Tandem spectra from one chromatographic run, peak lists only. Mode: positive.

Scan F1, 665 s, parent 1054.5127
ProductMz:
782.5642 783.5599 723.4788 146.9828 778.5366 808.5798 809.5750 780.5524 850.5518 599.5089 784.5586 226.9500 600.4943 599.4271
Int.:
100 36 25 24 13 13 12 12 10 10 10 9 9 8

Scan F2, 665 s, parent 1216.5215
ProductMz:
808.5772 809.5923 782.5752 876.5574 749.4963 810.5887 809.4584 146.9758 877.5955 810.5463 783.5784 226.9539 876.3991 782.3907
Int.:
100 40 14 14 13 11 9 9 8 7 7 6 6 6

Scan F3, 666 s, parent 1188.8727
ProductMz:
808.5829 782.5638 809.5776 783.5795 184.0741 851.5569 850.5607 810.5989 784.5863 808.4858 786.6075 787.6138 780.5513 786.5599
Int.:
100 83 45 35 20 19 19 18 17 15 15 9 9 8

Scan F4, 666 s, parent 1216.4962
ProductMz:
808.5826 809.6031 809.5579 782.5718 749.5040 876.5486 810.5661 876.6060 778.5411 625.5097 944.5602 783.5724 877.5888 750.4571
Int.:
100 43 33 25 20 20 16 14 13 11 11 10 9 9

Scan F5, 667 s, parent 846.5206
ProductMz:
782.5734 146.9837 723.5015 599.4924 778.5399 577.5253 779.5372 597.4846 783.5755 599.4243 719.4474 596.4830 724.4938 600.4984
Int.:
100 81 63 45 27 25 22 20 19 16 16 16 15 13

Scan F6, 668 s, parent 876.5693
ProductMz:
808.5799 146.9815 625.5169 749.5104 809.5886 750.5143 626.5201 603.5350 810.5911 604.5370 627.5298 751.5217 809.4651 164.9814
Int.:
100 93 67 56 48 24 22 19 16 8 7 6 4 4

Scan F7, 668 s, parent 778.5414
ProductMz:
146.9817 599.5004 723.4942 577.5225 595.4732 184.0732 719.4680 573.4960 596.4704 597.4847 239.2363 720.4426 723.3976 778.5383
Int.:
100 36 28 26 17 14 8 8 6 6 6 6 5 5

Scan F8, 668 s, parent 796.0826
ProductMz:
184.0726 146.9840 782.5666 749.5006 783.5773 625.5176 657.5918 599.5045 794.5612 627.5262 786.5714 723.5029 737.5179 577.4987
Int.:
100 76 51 38 36 32 28 21 17 16 15 14 13 13

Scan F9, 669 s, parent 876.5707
ProductMz:
808.5829 146.9819 749.5106 625.5181 809.5901 750.5175 603.5339 626.5208 810.5911 604.5284 751.5175 627.5233 147.9820 267.2696
Int.:
100 88 57 55 44 30 25 24 17 7 7 6 5 4

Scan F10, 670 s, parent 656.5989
ProductMz:
656.5962 158.9636 383.3370
Int.:
100 5 4

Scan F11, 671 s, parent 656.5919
ProductMz:
656.5872 226.9592 196.0673 318.9915
Int.:
100 5 5 4

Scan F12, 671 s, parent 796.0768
ProductMz:
184.0740 146.9805 782.5717 783.5676 749.4836 723.5001 625.5031 656.6029 794.5575 599.4977 786.6000 657.5743 626.5154 750.5020
Int.:
100 54 37 26 25 23 21 21 21 18 17 14 14 14

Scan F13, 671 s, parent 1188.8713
ProductMz:
808.5788 782.5551 809.5818 783.5715 809.5130 786.6039 184.0738 850.5621 749.5147 851.5474 808.4512 784.5729 810.5934 778.5535
Int.:
100 69 42 26 21 20 17 17 16 16 13 12 12 10

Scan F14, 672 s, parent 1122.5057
ProductMz:
782.5652 783.5653 808.5730 850.5406 851.5726 146.9830 780.5483 723.5041 784.5658 850.5901 782.3867 226.9538 809.5707 778.5745
Int.:
100 40 28 16 14 14 12 11 9 9 9 9 8 7

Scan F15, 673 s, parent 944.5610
ProductMz:
808.5831 809.5860 146.9807 749.5129 625.5200 750.5206 626.5247 603.5385 810.5985 604.5419 751.5189 147.9882 164.9887 627.5198
Int.:
100 58 57 43 34 22 20 18 18 9 8 7 5 5

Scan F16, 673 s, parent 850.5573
ProductMz:
146.9830 782.5753 723.4954 783.5726 599.5058 577.5150 724.4978 600.5062 226.9531 784.5784 578.5262 595.4656 780.5212 164.9907
Int.:
100 97 65 54 46 34 31 19 15 13 12 9 8 6

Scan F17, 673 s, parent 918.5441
ProductMz:
782.5705 146.9835 783.5773 599.5013 723.4888 724.4897 600.5095 577.5109 782.4370 784.5764 578.5203 721.4552 781.5788 467.2508
Int.:
100 60 42 28 27 21 14 14 12 10 7 5 5 5

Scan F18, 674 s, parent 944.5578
ProductMz:
808.5840 146.9809 809.5867 749.5096 625.5126 750.5152 810.5920 603.5312 626.5153 751.5180 808.3980 164.9945 604.5327 627.5294
Int.:
100 69 65 45 39 21 21 18 18 10 7 6 5 5

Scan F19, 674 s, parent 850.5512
ProductMz:
782.5670 146.9814 599.4972 723.4863 783.5720 577.5219 600.5053 578.5227 724.4925 783.4820 784.5849 725.4958 146.9402 784.5350
Int.:
100 81 48 38 35 19 17 15 15 10 9 8 6 5

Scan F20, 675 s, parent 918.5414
ProductMz:
782.5690 146.9816 783.5733 723.4885 599.4957 577.5222 724.4837 600.5054 784.5700 782.4664 784.5153 146.9491 600.4724 724.4406
Int.:
100 69 48 42 35 18 18 17 13 10 7 7 7 6

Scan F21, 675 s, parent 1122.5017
ProductMz:
782.5701 808.5859 783.5743 850.5186 809.5570 850.5685 226.9479 146.9781 749.5107 784.5720 723.4788 782.4024 850.4562 852.5470
Int.:
100 49 39 18 17 15 15 14 13 13 12 10 9 9

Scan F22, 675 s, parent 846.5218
ProductMz:
146.9807 782.5586 599.4999 723.4927 595.4749 577.5173 778.5367 597.4839 720.4561 596.4653 719.4634 780.5607 783.5653 226.9441
Int.:
100 74 63 58 23 23 20 15 15 14 13 13 13 12

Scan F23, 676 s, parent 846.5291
ProductMz:
146.9831 782.5699 723.4977 599.5038 595.4700 577.5029 778.5283 719.4235 719.4602 164.9921 721.4595 720.4365 723.4160 596.4793
Int.:
100 77 59 48 27 22 21 18 13 13 13 12 11 10

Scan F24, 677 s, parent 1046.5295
ProductMz:
808.5904 809.5950 146.9807 625.5301 226.9532 810.5797 782.5907 749.5056 782.4938 430.9104 625.5031 626.5222 783.5817 809.4194
Int.:
100 29 22 14 14 12 11 10 10 9 9 9 8 8

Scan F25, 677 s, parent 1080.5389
ProductMz:
808.5858 809.5934 810.5947 146.9807 749.5174 625.5177 876.5619 750.5105 782.5754 810.5231 877.5778 808.3896 158.9656 751.5018
Int.:
100 59 20 20 19 14 8 8 7 5 5 5 5 5

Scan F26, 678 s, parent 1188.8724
ProductMz:
808.5903 782.5754 809.5874 783.5777 810.5974 850.5625 783.5220 184.0741 809.5231 782.4679 786.6017 749.5342 851.5483 811.6047
Int.:
100 87 61 33 24 21 19 17 16 16 16 14 13 12

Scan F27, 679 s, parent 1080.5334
ProductMz:
808.5846 809.5889 749.5043 810.5881 146.9822 750.5083 876.5797 626.5223 625.5143 808.4194 782.5791 808.3426 751.5212 811.5266
Int.:
100 40 26 18 15 12 9 9 6 6 5 5 3 3

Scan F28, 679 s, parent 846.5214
ProductMz:
782.5758 146.9818 599.5046 723.4916 778.5276 719.4515 577.5231 595.4709 779.5524 573.4800 596.4619 780.5461 184.0814 600.5040
Int.:
100 83 66 54 26 21 21 20 18 18 17 16 14 13

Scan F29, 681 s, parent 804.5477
ProductMz:
146.9825 625.5150 749.5104 603.5352 184.0713 626.5158 621.4781 465.2408 164.9932 750.5176 745.4746 623.4999 804.5446 267.2552
Int.:
100 61 43 33 11 8 5 4 4 4 4 4 3 3

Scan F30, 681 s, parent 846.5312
ProductMz:
146.9824 782.5745 599.4969 723.4869 226.9501 778.5399 595.4689 577.5072 184.0709 596.4677 719.4437 600.5036 780.5485 782.4601
Int.:
100 84 47 47 24 22 22 20 17 13 13 11 11 10

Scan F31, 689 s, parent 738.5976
ProductMz:
670.6094 671.6122 184.0731 672.6223 671.5328 146.9825 226.9523 146.9618 557.4298 672.5318 134.9793 184.0094 670.4380 467.0216
Int.:
100 43 16 12 12 7 5 5 4 4 4 4 4 4

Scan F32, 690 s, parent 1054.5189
ProductMz:
782.5671 783.5544 146.9769 226.9506 784.5753 723.4871 782.4115 808.5681 724.4990 778.5519 294.9374 809.6052 158.9686 785.5761
Int.:
100 40 28 27 21 19 16 16 15 15 14 13 11 11

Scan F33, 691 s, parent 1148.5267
ProductMz:
808.5829 809.5853 226.9487 876.5773 749.5077 808.4661 810.5870 430.9060 782.5569 362.9163 158.9639 750.5173 146.9860 625.5115
Int.:
100 55 25 21 19 19 16 11 10 10 9 9 8 8

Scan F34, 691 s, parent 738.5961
ProductMz:
670.6101 671.6108 670.4818 184.0729 671.5070 672.6031 421.2319 135.0021 146.9781 158.9660 558.4542 672.4721 226.9641 151.1467
Int.:
100 43 15 12 9 7 7 6 6 6 6 6 5 5

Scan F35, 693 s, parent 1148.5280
ProductMz:
808.5885 876.5712 809.5894 877.5621 226.9533 808.4737 810.5929 362.9324 430.9233 876.4813 1012.5551 782.5576 878.5646 944.5381
Int.:
100 68 62 27 19 19 18 17 15 14 14 13 11 11

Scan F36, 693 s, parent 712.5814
ProductMz:
644.5960 645.6008 644.4872 646.6057 158.9558 371.1588 179.0690 642.4498
Int.:
100 49 11 11 3 3 3 3

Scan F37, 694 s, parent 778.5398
ProductMz:
146.9829 644.5975 599.5056 723.4930 577.5173 595.4721 719.4615 184.0719 645.5938 778.5444 597.4886 721.4728 164.9957 573.5023
Int.:
100 49 42 34 23 17 16 15 13 11 10 7 6 6

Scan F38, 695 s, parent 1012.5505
ProductMz:
808.5832 809.5878 146.9826 749.5128 625.5232 810.5828 226.9500 750.5163 626.5156 782.5677 627.5349 751.5126 876.5820 808.3810
Int.:
100 54 35 35 21 20 19 18 10 5 5 5 5 5

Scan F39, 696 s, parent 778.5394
ProductMz:
146.9818 644.5942 599.4997 723.4995 184.0711 577.5182 595.4714 645.5927 778.5432 719.4767 573.4891 596.4745 719.4501 597.4788
Int.:
100 58 38 34 23 23 22 16 11 11 10 10 9 9

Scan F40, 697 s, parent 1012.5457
ProductMz:
808.5818 809.5843 749.5123 625.5144 146.9797 810.5770 226.9525 750.5073 603.5339 626.5190 158.9630 876.5709 749.3749 751.5150
Int.:
100 50 29 24 20 16 16 16 11 11 6 5 5 5

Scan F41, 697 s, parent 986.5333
ProductMz:
782.5640 226.9509 783.5712 146.9826 723.5004 158.9642 783.5117 808.5748 808.5452 784.5731 778.5308 724.5175 850.5408 724.4631
Int.:
100 74 36 28 23 18 16 13 13 12 11 10 9 9

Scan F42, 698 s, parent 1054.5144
ProductMz:
782.5676 226.9525 783.5744 808.5949 146.9800 784.5799 723.4893 778.5280 226.9229 294.9360 599.5040 780.5580 724.4767 808.4724
Int.:
100 88 60 29 28 26 25 19 16 14 13 11 10 10

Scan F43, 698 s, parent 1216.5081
ProductMz:
808.5739 809.5968 876.5702 808.5122 810.5900 146.9811 782.5665 877.5795 749.5235 226.9508 430.9095 783.5899 750.5107 808.4071
Int.:
100 40 34 29 19 17 15 13 13 12 12 10 8 7

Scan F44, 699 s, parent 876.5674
ProductMz:
808.5832 146.9812 749.5054 625.5165 809.5878 603.5386 626.5223 750.5068 810.5932 604.5351 751.5176 627.5176 226.9504 164.9895
Int.:
100 69 52 46 43 27 23 20 13 7 6 6 5 4

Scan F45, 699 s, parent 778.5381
ProductMz:
146.9815 599.4957 644.5965 577.5175 723.4959 184.0739 595.4718 645.6008 719.4523 778.5400 597.4748 239.2364 595.4229 596.4748
Int.:
100 37 35 23 22 16 16 11 10 9 8 7 7 6

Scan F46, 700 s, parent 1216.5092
ProductMz:
808.5827 809.5821 876.5822 782.5591 810.5963 808.4844 810.5547 749.5092 877.5511 877.6041 1213.2435 634.8608 226.9532 723.4958
Int.:
100 44 22 21 19 14 13 12 11 11 8 8 7 7

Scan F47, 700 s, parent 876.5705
ProductMz:
808.5787 146.9820 625.5142 749.5087 809.5787 750.5040 603.5273 626.5153 810.5804 751.5155 604.5229 226.9520 164.9940 627.5280
Int.:
100 92 57 51 40 26 22 22 12 12 10 9 6 5

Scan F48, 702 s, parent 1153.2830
ProductMz:
1153.2820 1151.2876 808.5803 809.5813 782.5665 810.5856 226.9519 146.9808 877.5803 184.0740 625.5209 626.5094 749.5060 750.4736
Int.:
100 81 37 34 14 13 11 10 6 6 6 5 5 5

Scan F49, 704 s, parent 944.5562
ProductMz:
808.5842 146.9814 749.5103 809.5847 625.5204 750.5167 626.5211 810.5950 603.5362 226.9529 751.5322 625.4302 147.9890 627.5298
Int.:
100 60 47 47 41 19 18 16 11 9 5 5 5 4

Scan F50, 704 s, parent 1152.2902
ProductMz:
1152.2908 808.5868 809.5832 810.5833 355.0639 371.1007 782.5716 299.0548 356.0658 877.5672 357.0632 301.0667 749.5253 373.0989
Int.:
100 39 23 10 9 8 7 7 6 5 5 5 5 5

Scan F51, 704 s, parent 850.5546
ProductMz:
782.5695 146.9814 599.5008 723.4911 783.5612 577.5225 724.5052 600.5037 784.5682 164.9954 226.9553 578.5157 724.4413 158.9621
Int.:
100 92 54 53 39 26 25 21 13 12 11 10 9 8

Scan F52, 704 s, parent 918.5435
ProductMz:
782.5663 146.9816 723.4921 599.4991 783.5703 724.4955 577.5255 226.9495 778.5139 784.5764 164.9965 600.5020 784.5212 577.4651
Int.:
100 62 43 41 39 34 21 19 17 16 10 10 9 8

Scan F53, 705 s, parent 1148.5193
ProductMz:
808.5833 355.0699 809.5883 371.0990 359.0211 429.0870 299.0613 749.4813 357.0677 356.0590 810.5998 782.5661 373.0770 445.1148
Int.:
100 53 42 37 20 19 16 14 12 11 11 10 10 10

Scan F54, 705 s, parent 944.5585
ProductMz:
808.5820 146.9818 809.5842 749.4985 625.5112 750.5120 810.5747 603.5258 626.5096 164.9893 809.4725 226.9515 627.5197 751.5153
Int.:
100 61 51 38 37 25 14 13 11 6 6 6 6 5

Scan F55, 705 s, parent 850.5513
ProductMz:
782.5648 146.9810 723.4944 599.4969 783.5624 724.4929 577.5090 600.4927 784.5823 226.9491 780.5714 164.9907 644.5988 725.4993
Int.:
100 96 49 48 47 34 21 18 13 13 8 7 7 7

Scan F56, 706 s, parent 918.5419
ProductMz:
782.5630 146.9805 783.5677 723.4993 599.4967 226.9502 600.5063 724.5021 784.5596 577.5081 158.9684 782.4525 848.6829 780.5540
Int.:
100 62 53 49 36 29 26 24 22 16 13 12 10 10

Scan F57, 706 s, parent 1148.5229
ProductMz:
808.5754 809.5808 355.0666 371.1010 749.5089 876.5668 810.5950 299.0594 429.0799 359.0228 445.1180 239.0979 782.5663 750.5240
Int.:
100 57 40 30 20 19 17 16 15 15 14 11 11 11

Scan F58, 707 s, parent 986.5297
ProductMz:
782.5734 783.5648 146.9814 723.4813 599.4916 780.5562 724.4985 226.9561 778.5251 784.5631 785.5919 724.4424 808.5814 600.4995
Int.:
100 60 41 29 23 22 21 20 16 11 11 10 9 8

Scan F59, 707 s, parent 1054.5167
ProductMz:
782.5680 783.5726 146.9803 808.5895 723.4818 780.5463 226.9423 809.5969 784.5891 724.4913 600.5187 808.5327 158.9652 164.9947
Int.:
100 56 25 20 18 17 16 14 11 11 11 10 10 10

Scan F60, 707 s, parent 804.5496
ProductMz:
146.9807 625.5107 749.5049 603.5370 184.0753 604.5314 164.9963 465.2318 95.0869 623.5024 626.5158 750.5162 146.9445 670.5723
Int.:
100 65 53 34 17 6 6 6 6 6 5 5 5 3

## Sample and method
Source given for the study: animalia
MS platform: maXis
Preparation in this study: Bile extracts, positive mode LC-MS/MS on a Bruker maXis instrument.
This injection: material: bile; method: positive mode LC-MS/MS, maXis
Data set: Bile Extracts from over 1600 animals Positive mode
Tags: Bile Acids, Animals, Bile Salts
